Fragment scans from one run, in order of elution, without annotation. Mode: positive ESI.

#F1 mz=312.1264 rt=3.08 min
# ProductMz,height [%]
253.0543,100
251.0897,18
166.0069,13
161.0236,11
254.0554,10
161.0623,10
133.0302,9
162.0280,9
149.0585,8
209.0308,8
133.0641,7
147.0421,6
252.9772,5
193.0843,5

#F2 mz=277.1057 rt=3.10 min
# ProductMz,height [%]
221.0814,100
177.0551,70
145.0285,10
206.0555,10
117.0324,8
134.0365,6
149.0612,4
163.0428,4

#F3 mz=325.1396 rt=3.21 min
# ProductMz,height [%]
191.0820,100
179.0173,34
163.0376,16
192.0846,12
173.0702,11
175.0875,10
180.0190,10
147.0920,10
135.0440,6
307.1313,6
162.0787,5
145.0752,5
182.0466,5
233.0902,4
145.0303,4
174.0705,4
130.1216,3

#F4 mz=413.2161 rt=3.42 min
# ProductMz,height [%]
413.2173,100
216.1227,35
159.0663,17
202.1104,12
163.0378,12
120.0798,9
123.1159,7
184.0734,6
127.0373,5
136.0793,4
166.0842,4
203.0507,4
219.1070,4
81.0710,3
242.1371,3
201.0916,3
109.1020,3
164.0461,3

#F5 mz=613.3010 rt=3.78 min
# ProductMz,height [%]
213.1234,100
214.1272,14
300.1400,11
314.1703,10
401.1848,10
86.0947,5
272.1384,5
383.1749,4
199.1062,4
187.0525,4
116.0718,4
613.3027,3

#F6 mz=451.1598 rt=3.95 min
# ProductMz,height [%]
163.0403,100
287.0551,21
164.0414,14
135.0461,10
86.0963,8
145.0331,6
289.0719,6
451.1566,6
212.1021,6
288.0640,5

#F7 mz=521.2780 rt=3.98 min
# ProductMz,height [%]
163.0393,100
164.0432,42
165.0473,10
145.0291,7
86.0959,4
146.0325,4
135.0448,4
136.0406,4
191.1425,4
166.0872,4
127.0408,3

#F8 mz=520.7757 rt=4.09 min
# ProductMz,height [%]
163.0393,100
164.0426,49
166.0863,12
129.0990,11
120.0817,10
135.0471,9
145.0263,9
165.0451,9
217.1286,8
156.0776,5
84.0807,5

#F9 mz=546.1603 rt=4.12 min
# ProductMz,height [%]
163.0397,100
218.0845,14
164.0428,12
176.0692,10
222.0735,9
145.0272,8
193.0859,8
135.0457,6
264.0887,5
194.0875,4
303.0864,3

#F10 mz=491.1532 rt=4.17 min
# ProductMz,height [%]
491.1531,100
163.0398,51
329.1216,25
359.0756,12
164.0393,9
185.0206,7
337.0935,7
311.1119,6
145.0291,5
165.0452,5
135.0479,4
429.0727,4
249.0246,4
377.0851,3
330.1269,3
473.1488,3
273.0289,3
179.0311,3

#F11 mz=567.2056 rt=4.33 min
# ProductMz,height [%]
163.0391,100
184.0729,13
567.2040,13
164.0426,13
325.0926,8
307.0818,5
145.0297,5
308.0884,4
181.0493,4

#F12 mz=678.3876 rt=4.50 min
# ProductMz,height [%]
187.1075,100
120.0803,22
86.0954,14
472.2578,9
285.2233,7
163.0421,7
528.7978,7
303.1346,7
474.1616,7
204.0624,6
627.2537,6
188.1128,6
300.1858,6
398.7195,5
301.1179,4
147.0768,4
285.0757,4

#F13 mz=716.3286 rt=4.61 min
# ProductMz,height [%]
684.3032,100
685.3087,46
396.1562,45
428.1825,40
716.3259,36
237.1232,34
193.1344,26
561.2354,15
640.3146,13
429.1803,13
686.3088,13
517.2423,12
369.1506,12
549.2755,8
474.2038,8
194.1410,8
593.2653,8
460.1946,7

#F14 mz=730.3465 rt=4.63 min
# ProductMz,height [%]
698.3174,100
699.3214,49
410.1722,46
251.1411,28
700.3287,12
252.1457,11
411.1748,11
575.2493,10
730.3433,10
442.1968,10
576.2584,6
287.2351,5
460.1898,5
443.1997,5
607.2811,4
654.3289,4
204.0643,4
239.1436,4

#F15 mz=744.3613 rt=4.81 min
# ProductMz,height [%]
712.3340,100
744.3608,52
456.2127,43
713.3368,41
265.1552,35
424.1892,35
221.1644,20
714.3417,15
457.2150,15
204.0638,12
425.1889,11
546.2792,10
577.3018,10
597.2636,10
369.1408,10
545.2754,9
266.1630,8
589.2606,8

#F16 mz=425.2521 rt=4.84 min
# ProductMz,height [%]
425.2522,100
423.2349,20
163.0369,11

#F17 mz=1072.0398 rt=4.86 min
# ProductMz,height [%]
1072.0416,100
958.4539,25
248.0875,19
958.9629,17
1063.5293,15
959.4637,15
199.1815,15
1063.0383,12
482.1852,12
395.1563,11
1006.0135,10
1005.5182,8
308.1956,8
1062.5400,8
1064.0331,7
227.1712,6
133.0570,6
892.9299,6

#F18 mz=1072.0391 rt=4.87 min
# ProductMz,height [%]
1072.0383,100
958.4559,26
958.9540,24
248.0883,21
199.1815,19
959.4634,17
227.1746,15
1005.5153,13
1063.5338,11
395.1536,11
1063.0391,10
482.1937,8
959.9594,8
133.0604,7
1062.5325,7
1006.0052,7
1049.5154,6
1050.0327,6

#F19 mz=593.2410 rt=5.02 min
# ProductMz,height [%]
549.3011,100
285.0751,80
591.2775,70
507.2842,64
550.3062,50
386.1513,40

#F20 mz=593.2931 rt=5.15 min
# ProductMz,height [%]
593.2934,100
549.3018,17
550.3083,6
507.2831,2

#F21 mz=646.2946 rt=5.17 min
# ProductMz,height [%]
613.2653,100
337.1193,94
490.1979,91
491.2030,78
450.2021,58
492.2111,55
325.1179,51
449.1949,42
614.2673,37
204.0662,32
448.1870,30
166.0864,30
460.1881,30
523.2297,28
522.2213,27
461.1931,24
462.2020,22
338.1228,22

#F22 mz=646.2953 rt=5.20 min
# ProductMz,height [%]
337.1189,100
490.1981,71
491.2061,62
613.2673,59
450.2029,55
325.1196,51
166.0866,45
492.2127,45
449.1937,36
448.1868,30
204.0642,27
614.2723,26
461.1942,25
338.1232,25
460.1880,23
523.2282,22
462.2054,21
285.1230,20

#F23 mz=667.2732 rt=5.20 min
# ProductMz,height [%]
622.0283,100
635.2503,19
623.0273,15
667.2711,7
540.0067,7
472.1852,6
636.2554,6
514.2026,5
624.0280,4
637.2562,4
513.1665,4
591.2467,3

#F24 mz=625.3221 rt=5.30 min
# ProductMz,height [%]
622.0293,100
623.0307,26
540.0068,13
477.9898,5
558.0165,5
475.9930,3

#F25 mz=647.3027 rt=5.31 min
# ProductMz,height [%]
647.3051,100
329.0844,24
585.3055,5
330.0891,5

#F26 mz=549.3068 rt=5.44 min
# ProductMz,height [%]
549.3038,100
175.1229,96
176.1278,18
277.2183,11
235.1662,5
107.0856,5
149.1323,4
259.2103,3

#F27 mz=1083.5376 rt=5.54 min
# ProductMz,height [%]
421.3473,100
581.3831,44
439.3575,40
565.3882,36
127.0385,34
422.3514,25
403.3363,24
583.3990,23
599.3939,20
145.0497,17
547.3791,16
582.3889,16
615.3890,11
147.0652,11
217.1950,11
563.3741,10
597.3788,9
440.3629,9

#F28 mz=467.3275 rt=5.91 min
# ProductMz,height [%]
175.1232,100
275.2011,12
176.1268,11
235.1684,9
145.1008,8
147.1156,7
133.1024,6
257.1907,5
217.1592,5
107.0851,5
105.0706,4
276.2050,4
131.0837,4
199.1480,4
119.0856,4
121.1010,3

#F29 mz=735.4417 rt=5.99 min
# ProductMz,height [%]
287.1752,100
400.2588,84
259.1810,72
401.2614,18
288.1789,15
513.3413,15
260.1863,13
146.0971,12
336.1890,10
735.4312,9
570.3658,9
112.1132,7
223.1060,7
449.2786,5
166.0863,5
485.3384,5
400.1970,4
644.0060,4

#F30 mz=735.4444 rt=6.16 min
# ProductMz,height [%]
287.1758,100
400.2614,60
259.1823,58
401.2621,15
288.1782,14
260.1846,13
146.0966,11
570.3616,8
513.3398,8
644.0065,5
166.0875,4
199.1796,4
449.2775,4
151.0110,3
481.0999,3

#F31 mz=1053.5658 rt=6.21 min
# ProductMz,height [%]
407.3667,100
145.0496,33
408.3712,29
425.3785,29
147.0643,16
217.1961,12
426.3833,11
129.0536,10
141.0163,9
601.4062,9
191.1811,8
163.0616,8
189.1641,7
203.1808,7
127.0377,6
551.4121,6
159.0287,6
177.1628,6

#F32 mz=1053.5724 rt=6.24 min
# ProductMz,height [%]
407.3683,100
145.0493,40
408.3697,25
147.0638,14
425.3755,14
217.1934,13
191.1820,12
601.4096,11
203.1797,10
177.1642,9
426.3885,9
129.0557,8
189.1605,7
979.4677,7
141.0204,7
287.0757,7
207.1742,7
205.1975,6

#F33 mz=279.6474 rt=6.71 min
# ProductMz,height [%]
184.0737,100
125.0003,61
240.1006,34
198.9699,24
104.1064,22
181.0257,20
180.9596,19
86.0974,18
136.9306,15
172.9526,15
216.9811,14
154.9416,14
162.9480,14
131.0030,11
118.9200,9
112.9916,8
190.9638,8
166.0613,7

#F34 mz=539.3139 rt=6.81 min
# ProductMz,height [%]
483.2487,100
104.1071,40
146.9816,16
484.2527,15
337.2744,14
502.3292,9
473.1987,8
539.3154,7
337.2057,5
184.0741,5
86.0961,4
509.7772,4

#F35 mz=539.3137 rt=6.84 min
# ProductMz,height [%]
483.2480,100
104.1070,47
146.9814,21
337.2737,19
484.2508,18
473.1968,8
337.2042,7
539.3141,6
184.0747,6
502.3278,6
86.0959,5
338.2800,4
439.2189,3
474.1997,3
509.7753,3

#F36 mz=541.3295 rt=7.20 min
# ProductMz,height [%]
485.2637,100
539.3202,37
104.1068,34
339.2907,19
486.2699,17
146.9813,15
504.3453,7
184.0742,7
541.3273,7
475.2133,5
86.0955,4
511.7911,4
485.1747,4

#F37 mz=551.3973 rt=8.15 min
# ProductMz,height [%]
374.2581,100
337.2056,50
374.7602,50
197.1201,28
206.1248,25
149.0127,16
243.1446,15
375.2628,12
338.2070,12
319.1956,10
263.2384,10
355.2155,10
131.0014,9
167.0227,7
393.2293,5
337.2738,5

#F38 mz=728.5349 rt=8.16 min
# ProductMz,height [%]
377.2671,100
374.2585,32
378.2706,17
374.7603,16
375.2618,5
337.2056,3

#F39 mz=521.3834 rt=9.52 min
# ProductMz,height [%]
521.3834,100
519.3621,27
265.1815,5
321.2047,4
184.0710,4
257.2066,4
519.3158,3

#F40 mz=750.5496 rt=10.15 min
# ProductMz,height [%]
750.5494,100
184.0741,2

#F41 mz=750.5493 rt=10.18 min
# ProductMz,height [%]
750.5494,100
184.0734,1
496.3221,1

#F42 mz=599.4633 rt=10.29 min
# ProductMz,height [%]
599.4651,100
319.2256,10
427.3079,6
383.3161,4

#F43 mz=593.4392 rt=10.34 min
# ProductMz,height [%]
593.4379,100
591.4229,53
383.3163,9
449.3183,9
393.2569,8
427.3404,7
237.1476,6
211.1299,6
371.2766,5
450.3266,5
447.3128,4
405.2969,4
209.1155,4
183.1752,4
479.3746,4
355.2797,4
384.3204,3
428.3478,3

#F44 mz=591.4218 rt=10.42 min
# ProductMz,height [%]
591.4230,100
589.4077,37
383.3155,30
237.1457,18
475.3363,14
207.1020,13
449.3248,13
355.2830,13
409.3387,12
183.1757,12
447.3056,11
393.2593,10
257.2133,9
405.2986,8
427.3436,8
384.3234,7
391.2376,7
132.0990,6

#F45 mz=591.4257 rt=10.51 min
# ProductMz,height [%]
591.4235,100
209.1152,16
447.3106,10
391.2469,10
237.1455,7
383.3175,6
589.3961,4
183.1754,4
589.4985,4

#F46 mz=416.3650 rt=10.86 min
# ProductMz,height [%]
151.0757,100
416.3661,25
150.0681,24
191.1069,18
152.0802,14
177.0915,7
123.0797,3

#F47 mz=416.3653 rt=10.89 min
# ProductMz,height [%]
151.0752,100
150.0670,18
191.1079,18
416.3644,17
152.0793,12
177.0933,8
192.1104,5
111.0415,3

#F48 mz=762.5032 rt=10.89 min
# ProductMz,height [%]
164.0085,100
621.4855,98
762.4992,77
719.4596,47
599.5008,46
120.9662,42
622.4904,41
720.4662,30
600.5114,24
439.2204,19
623.4918,19
759.5352,13
760.5907,10
182.0195,9
145.9963,7
760.5396,7
639.4957,6
575.4980,6

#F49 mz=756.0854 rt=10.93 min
# ProductMz,height [%]
184.0737,100
754.5306,12
285.2464,12
257.2120,9
377.1868,6
507.4018,5
559.3580,5
349.1549,4
467.4010,4
621.4790,4

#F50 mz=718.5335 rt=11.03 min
# ProductMz,height [%]
577.5220,100
718.5332,56
574.4934,49
578.5217,41
335.2174,19
573.4158,18
575.5040,13
579.5184,11
337.2363,9
109.1024,9
573.5020,9
715.5084,9
517.3463,8
339.2885,7
95.0866,7
576.5185,7
659.5398,6
308.2950,6

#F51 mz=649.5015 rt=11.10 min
# ProductMz,height [%]
649.5006,100
647.4856,49
505.3853,7
237.1479,6
383.3168,6
267.1930,5
449.3227,5
503.3731,4
265.1793,4
447.3086,4
483.4060,3
405.3002,3
411.3468,3
506.3888,3
183.1755,2
127.1125,2
419.2800,2
646.5394,2

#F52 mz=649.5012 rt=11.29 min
# ProductMz,height [%]
647.4866,100
649.5003,80
237.1467,14
449.3236,9
447.3095,9
475.3368,7
439.3781,6
265.1782,6
427.3408,6
411.3447,5
503.3715,4
183.1708,3
476.3446,3

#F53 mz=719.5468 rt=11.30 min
# ProductMz,height [%]
577.5186,100
719.5449,93
578.5212,35
717.5280,26
239.2389,10
716.5197,9
579.5222,8
519.3643,7
265.2607,6
337.2388,6
253.1434,4
281.1769,4
383.3125,4
577.4216,4
121.1011,3
240.2456,3
123.1171,3
575.4199,3

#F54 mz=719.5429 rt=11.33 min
# ProductMz,height [%]
577.5195,100
719.5428,85
578.5220,41
717.5244,26
253.1422,10
491.3345,8
265.2536,8
339.2871,7
339.2515,6
579.5307,5
383.3145,5
519.3626,5
549.4123,5
308.2957,5
577.4323,4
313.2748,4
575.5095,4
281.1706,3

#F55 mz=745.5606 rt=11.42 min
# ProductMz,height [%]
745.5584,100
603.5338,47
604.5422,27
601.5107,18
742.5276,12
335.2205,12
308.2978,11
600.5062,10
517.3542,9
265.2491,8
743.5309,8
339.2919,6
81.0710,6
605.5416,5

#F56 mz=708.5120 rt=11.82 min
# ProductMz,height [%]
607.3925,100
663.4545,96
551.3282,91
495.2663,65
664.4570,45
608.3958,43
552.3318,33
496.2692,19
439.2015,10
609.3981,8
665.4595,7
553.3355,6
708.5136,5
497.2708,4
705.5452,4

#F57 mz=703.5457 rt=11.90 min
# ProductMz,height [%]
701.5313,100
703.5500,77
319.2265,23
557.4192,12
501.3521,10
383.3165,9
321.2408,7
558.4219,5
559.4257,5
560.4581,5
320.2254,4

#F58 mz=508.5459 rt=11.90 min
# ProductMz,height [%]
508.5462,100
508.4691,5

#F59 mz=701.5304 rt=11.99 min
# ProductMz,height [%]
701.5335,100
319.2231,13
699.5704,8
557.4191,7
181.0828,7
320.2266,7
521.4534,5
558.4161,5

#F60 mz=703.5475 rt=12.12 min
# ProductMz,height [%]
703.5485,100
701.5316,26
265.1792,14
503.3721,13
383.3170,10
561.4464,7
321.2442,6
559.4249,6
641.5220,5

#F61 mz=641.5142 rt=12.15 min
# ProductMz,height [%]
641.5106,100
339.2964,5
337.2768,5

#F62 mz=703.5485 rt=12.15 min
# ProductMz,height [%]
703.5447,100
321.2398,13
701.5317,11
383.3156,9
323.2644,8
641.5204,7
559.4266,7
561.4478,5
465.3990,5
522.4697,4

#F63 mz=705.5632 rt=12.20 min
# ProductMz,height [%]
705.5651,100
703.5496,72
503.3660,11
561.4541,9
265.1791,8
505.3875,8
383.3192,6
323.2571,6
321.2404,6
703.4612,5
237.1461,4
405.3016,4
560.4335,4
702.5356,4
474.3781,4
324.2599,3
483.4059,3
440.3817,2

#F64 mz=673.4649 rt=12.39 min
# ProductMz,height [%]
605.4762,100
606.4782,34
607.4874,10
355.2873,10
377.2699,9
383.3171,7
405.2960,7
489.3966,6

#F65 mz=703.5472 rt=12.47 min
# ProductMz,height [%]
703.5496,100
321.2396,13
559.4328,11
383.3146,8
503.3721,6
477.3511,6
239.1636,5
504.3774,4
537.4575,4
467.4148,3
560.4354,3
495.4457,3
465.4026,3
505.3830,3
211.1290,2
437.3673,2
405.2746,2
489.3814,2

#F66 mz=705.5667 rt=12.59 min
# ProductMz,height [%]
705.5645,100
703.5512,26
447.3159,7
495.4350,5
505.3924,5
209.1154,3
449.3231,3

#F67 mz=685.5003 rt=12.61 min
# ProductMz,height [%]
617.5115,100
618.5146,50
619.5073,6
683.4171,5

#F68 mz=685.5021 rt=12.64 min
# ProductMz,height [%]
617.5111,100
618.5154,45
619.5182,6
682.5583,3

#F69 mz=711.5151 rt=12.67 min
# ProductMz,height [%]
643.5263,100
644.5305,38
645.5308,11
327.2259,4

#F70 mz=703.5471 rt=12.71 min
# ProductMz,height [%]
703.5457,100
265.1806,13
503.3692,12
293.2099,6
266.1791,4

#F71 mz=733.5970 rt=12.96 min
# ProductMz,height [%]
733.5947,100
731.5808,53
693.4524,6
533.4177,6
474.3856,5
573.4979,5
561.4427,5
411.3496,5
678.5814,4

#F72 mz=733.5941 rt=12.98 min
# ProductMz,height [%]
733.5942,100
731.5800,46
164.0086,5
237.1473,5
534.4167,5
595.4734,4
533.4099,4

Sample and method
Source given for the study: food fermentation metagenome
Acquired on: maXis
Preparation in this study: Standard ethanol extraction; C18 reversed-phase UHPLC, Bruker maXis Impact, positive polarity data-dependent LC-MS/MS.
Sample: extract: ethanol; method: maXis Impact, C18 RP-UHPLC, positive mode LC-MS/MS; material: Tempeh_fermented_legume_product; food description: cooked chickpea/sunflower seed tempeh
Project: GFOP - Food - Plate4 fermented
MassIVE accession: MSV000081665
